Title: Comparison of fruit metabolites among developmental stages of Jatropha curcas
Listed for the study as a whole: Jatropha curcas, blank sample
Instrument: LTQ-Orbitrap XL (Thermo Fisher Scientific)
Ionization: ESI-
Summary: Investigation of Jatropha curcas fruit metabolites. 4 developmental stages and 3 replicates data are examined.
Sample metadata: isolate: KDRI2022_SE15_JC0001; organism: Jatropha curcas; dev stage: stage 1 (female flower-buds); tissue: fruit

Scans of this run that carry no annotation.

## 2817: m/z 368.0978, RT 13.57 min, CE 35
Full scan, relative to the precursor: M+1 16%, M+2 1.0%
160.107 88
162.088 166
206.026 999

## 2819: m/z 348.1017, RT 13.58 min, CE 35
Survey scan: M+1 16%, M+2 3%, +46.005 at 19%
207.099 999
304.108 824

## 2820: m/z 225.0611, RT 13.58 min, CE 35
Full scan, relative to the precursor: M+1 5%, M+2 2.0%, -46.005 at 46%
178.999 999

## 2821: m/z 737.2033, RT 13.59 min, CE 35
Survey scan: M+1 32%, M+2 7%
368.096 999

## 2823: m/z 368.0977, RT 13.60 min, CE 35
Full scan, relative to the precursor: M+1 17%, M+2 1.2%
160.109 85
162.077 165
206.015 999

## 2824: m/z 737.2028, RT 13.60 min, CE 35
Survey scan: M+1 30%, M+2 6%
368.139 999

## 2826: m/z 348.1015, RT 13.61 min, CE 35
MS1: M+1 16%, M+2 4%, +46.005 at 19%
207.081 999
304.059 875

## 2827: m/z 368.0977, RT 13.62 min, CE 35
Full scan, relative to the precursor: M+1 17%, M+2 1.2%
160.094 61
161.097 82
162.097 134
163.075 156
206.062 709
207.051 999

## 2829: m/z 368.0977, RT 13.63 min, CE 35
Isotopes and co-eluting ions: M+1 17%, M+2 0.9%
160.167 85
162.046 169
206.027 999

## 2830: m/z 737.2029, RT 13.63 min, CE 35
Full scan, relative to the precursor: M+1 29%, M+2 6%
368.178 999

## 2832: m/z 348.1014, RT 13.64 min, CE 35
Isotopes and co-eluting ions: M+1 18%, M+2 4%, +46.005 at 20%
207.033 999
304.074 813

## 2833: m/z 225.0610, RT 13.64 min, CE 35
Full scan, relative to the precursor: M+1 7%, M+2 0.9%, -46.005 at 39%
179.081 999

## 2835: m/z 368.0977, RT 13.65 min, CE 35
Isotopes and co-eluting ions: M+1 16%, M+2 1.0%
160.087 86
162.066 152
206.031 999

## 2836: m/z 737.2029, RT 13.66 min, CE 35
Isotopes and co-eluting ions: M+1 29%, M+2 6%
368.110 999

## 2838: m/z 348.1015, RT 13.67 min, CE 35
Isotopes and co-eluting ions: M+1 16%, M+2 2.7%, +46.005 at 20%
207.024 999
304.072 796

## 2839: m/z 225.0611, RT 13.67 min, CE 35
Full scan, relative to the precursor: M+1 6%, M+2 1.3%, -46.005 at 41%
179.070 999

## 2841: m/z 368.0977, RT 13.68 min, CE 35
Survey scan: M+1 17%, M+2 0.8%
160.079 91
162.081 167
206.029 999

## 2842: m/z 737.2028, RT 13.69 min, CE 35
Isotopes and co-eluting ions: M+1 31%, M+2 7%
368.052 999

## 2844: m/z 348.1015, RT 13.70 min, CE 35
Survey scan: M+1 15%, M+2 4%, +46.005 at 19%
207.074 999
304.041 827

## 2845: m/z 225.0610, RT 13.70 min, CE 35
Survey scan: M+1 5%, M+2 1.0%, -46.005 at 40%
179.004 999

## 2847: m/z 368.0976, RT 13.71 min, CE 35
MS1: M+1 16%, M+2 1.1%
160.116 86
162.103 168
206.044 999

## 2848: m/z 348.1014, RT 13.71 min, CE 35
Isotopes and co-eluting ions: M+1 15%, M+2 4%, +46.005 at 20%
207.021 999
304.043 868

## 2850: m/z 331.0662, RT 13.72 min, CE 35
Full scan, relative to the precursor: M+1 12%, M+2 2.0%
169.098 42
241.078 84
271.079 999

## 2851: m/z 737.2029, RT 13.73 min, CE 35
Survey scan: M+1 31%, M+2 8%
368.074 999

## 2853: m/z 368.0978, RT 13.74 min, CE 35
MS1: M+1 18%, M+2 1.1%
160.069 83
162.111 161
206.072 999

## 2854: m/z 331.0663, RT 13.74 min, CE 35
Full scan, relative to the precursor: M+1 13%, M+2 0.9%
241.136 68
271.048 999

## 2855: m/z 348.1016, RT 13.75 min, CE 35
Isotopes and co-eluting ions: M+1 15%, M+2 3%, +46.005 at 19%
207.028 999
304.016 784

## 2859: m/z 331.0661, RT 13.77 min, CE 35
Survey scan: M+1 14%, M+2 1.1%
241.095 50
271.034 999

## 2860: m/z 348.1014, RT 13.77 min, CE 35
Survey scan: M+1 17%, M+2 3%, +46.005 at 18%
207.047 999
304.089 861

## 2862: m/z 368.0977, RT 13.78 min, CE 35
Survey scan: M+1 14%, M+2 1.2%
160.160 84
162.056 148
206.018 999

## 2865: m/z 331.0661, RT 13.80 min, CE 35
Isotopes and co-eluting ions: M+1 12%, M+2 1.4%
241.044 43
271.052 999

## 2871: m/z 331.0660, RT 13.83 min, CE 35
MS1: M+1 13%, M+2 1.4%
241.043 47
271.047 999

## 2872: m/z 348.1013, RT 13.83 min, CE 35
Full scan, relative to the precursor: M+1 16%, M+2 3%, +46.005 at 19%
207.050 999
304.025 761

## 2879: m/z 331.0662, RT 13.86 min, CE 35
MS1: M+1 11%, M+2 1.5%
169.139 40
241.130 92
271.036 999

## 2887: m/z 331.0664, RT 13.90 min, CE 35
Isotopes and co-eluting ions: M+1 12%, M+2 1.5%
169.057 79
241.034 131
271.012 999

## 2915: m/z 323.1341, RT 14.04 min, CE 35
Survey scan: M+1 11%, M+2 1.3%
101.117 282
113.066 668
119.049 597
125.095 81
131.053 246
143.099 999
149.026 142
161.073 301
179.011 993
245.247 40
305.194 89

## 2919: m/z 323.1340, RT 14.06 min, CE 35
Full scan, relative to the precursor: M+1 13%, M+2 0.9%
100.989 312
113.075 611
119.008 532
125.060 105
131.014 255
143.047 929
149.092 61
160.983 322
178.978 999
305.071 58

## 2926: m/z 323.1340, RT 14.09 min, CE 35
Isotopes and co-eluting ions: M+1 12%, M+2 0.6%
101.033 333
113.011 586
118.980 719
125.118 123
131.034 292
142.999 959
148.961 131
161.035 411
179.017 999
288.165 44
305.105 59

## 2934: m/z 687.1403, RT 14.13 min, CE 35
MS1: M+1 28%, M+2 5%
343.102 999

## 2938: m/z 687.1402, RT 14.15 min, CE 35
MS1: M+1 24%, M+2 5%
343.034 999
